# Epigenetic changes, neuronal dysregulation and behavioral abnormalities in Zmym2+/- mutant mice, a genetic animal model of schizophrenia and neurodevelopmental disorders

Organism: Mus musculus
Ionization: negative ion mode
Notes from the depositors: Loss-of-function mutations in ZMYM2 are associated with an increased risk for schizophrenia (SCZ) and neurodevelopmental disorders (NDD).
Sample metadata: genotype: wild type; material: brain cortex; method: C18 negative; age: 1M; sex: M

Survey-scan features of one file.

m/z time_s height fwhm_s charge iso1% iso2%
472.002 46 1.9e6 3 1 16 -
736.158 46 1.8e6 4 - - -
279.083 46 1.2e6 2 - - -
441.946 46 7.0e5 3 - - -
353.120 46 6.7e5 1 - - -
231.098 46 6.7e5 3 - - -
247.057 46 4.9e5 3 - - -
555.968 46 3.7e5 2 - - -
228.069 46 3.3e5 2 - - -
328.081 46 3.3e5 2 - - -
254.033 46 2.8e6 2 - - -
221.974 46 2.5e6 3 - - -
521.032 46 1.5e6 2 - - -
722.032 46 8.8e5 2 - - -
257.077 46 8.3e5 2 - - -
186.970 46 7.3e5 5 - - -
597.016 46 7.3e5 2 - - -
646.047 46 6.9e5 2 - - -
537.006 46 6.8e5 3 - - -
358.092 46 6.7e5 2 - - -
771.061 46 6.7e5 3 - - -
404.130 46 5.6e5 3 - - -
434.970 46 3.5e5 2 - - -
318.094 46 3.4e5 3 - - -
167.021 46 1.2e6 2 - - -
381.084 46 1.2e6 2 - - -
657.126 46 9.9e5 2 1 34 -
106.981 46 9.7e5 2 - - -
471.116 46 6.4e5 1 - - -
286.041 46 6.2e5 2 - - -
825.184 46 6.1e5 1 - - -
229.046 46 5.5e5 3 - - -
782.142 46 4.4e5 1 - - -
612.114 46 3.6e5 4 - - -
767.131 47 1.9e6 2 - - -
455.084 47 1.3e6 2 1 26 -
532.112 47 7.4e5 2 - - -
396.018 47 5.8e5 2 - - -
700.167 47 5.6e5 1 - - -
447.058 47 5.1e5 4 - - -
441.105 47 3.5e5 2 - - -
575.152 47 1.8e6 2 1 19 -
411.095 47 1.6e6 2 1 22 -
140.986 47 1.4e6 6 - - -
323.078 47 1.3e6 1 - - -
279.026 47 1.0e6 2 - - -
450.139 47 9.7e5 2 - - -
304.078 47 8.6e5 3 - - -
235.063 47 7.3e5 1 - - -
614.140 47 7.1e5 3 - - -
664.098 47 6.6e5 1 - - -
615.068 47 6.5e5 1 - - -
411.982 47 6.5e5 2 - - -
648.170 47 6.4e5 2 - - -
738.155 47 6.3e5 3 - - -
322.044 47 6.2e5 5 - - -
404.043 47 5.9e5 1 - - -
268.030 47 4.7e5 1 - - -
454.088 47 4.5e5 2 - - -
682.205 47 4.3e5 1 - - -
373.055 47 3.3e5 2 - - -
453.946 47 3.3e5 1 - - -
408.091 47 2.5e6 2 1 24 23
376.099 47 2.4e6 1 1 19 -
306.058 47 2.3e6 1 - - -
414.069 47 1.8e6 1 - - -
390.115 47 1.8e6 1 - - -
471.069 47 1.7e6 2 1 23 -
550.164 47 1.7e6 1 - - -
330.069 47 1.6e6 2 - - -
148.043 47 1.5e6 2 - - -
293.068 47 1.5e6 1 - - -
785.182 47 1.5e6 1 - - -
366.071 47 9.2e5 2 - - -
75.008 47 7.1e5 2 - - -
139.984 47 7.0e5 2 - - -
663.025 47 5.9e5 2 - - -
272.088 47 5.9e5 2 - - -
343.090 47 5.5e5 3 - - -
718.219 47 5.4e5 1 - - -
298.023 47 5.3e5 1 - - -
183.015 47 4.8e5 2 - - -
475.098 47 4.1e5 5 - - -
389.131 47 3.5e5 1 - - -
511.142 47 3.0e6 1 - - -
226.996 47 3.0e6 2 - - -
236.004 47 2.2e6 1 - - -
279.052 47 1.9e6 2 - - -
281.015 47 1.9e6 2 - - -
803.234 47 1.5e6 1 - - -
268.070 47 1.5e6 2 - - -
112.988 47 1.5e6 2 - - -
289.067 47 1.4e6 3 - - -
379.099 47 1.3e6 1 - - -
357.068 47 9.8e5 2 - - -
243.956 47 9.6e5 2 - - -
300.039 47 9.5e5 1 - - -
279.039 47 7.4e5 2 - - -
228.993 47 7.0e5 1 - - -
409.980 47 6.8e5 1 - - -
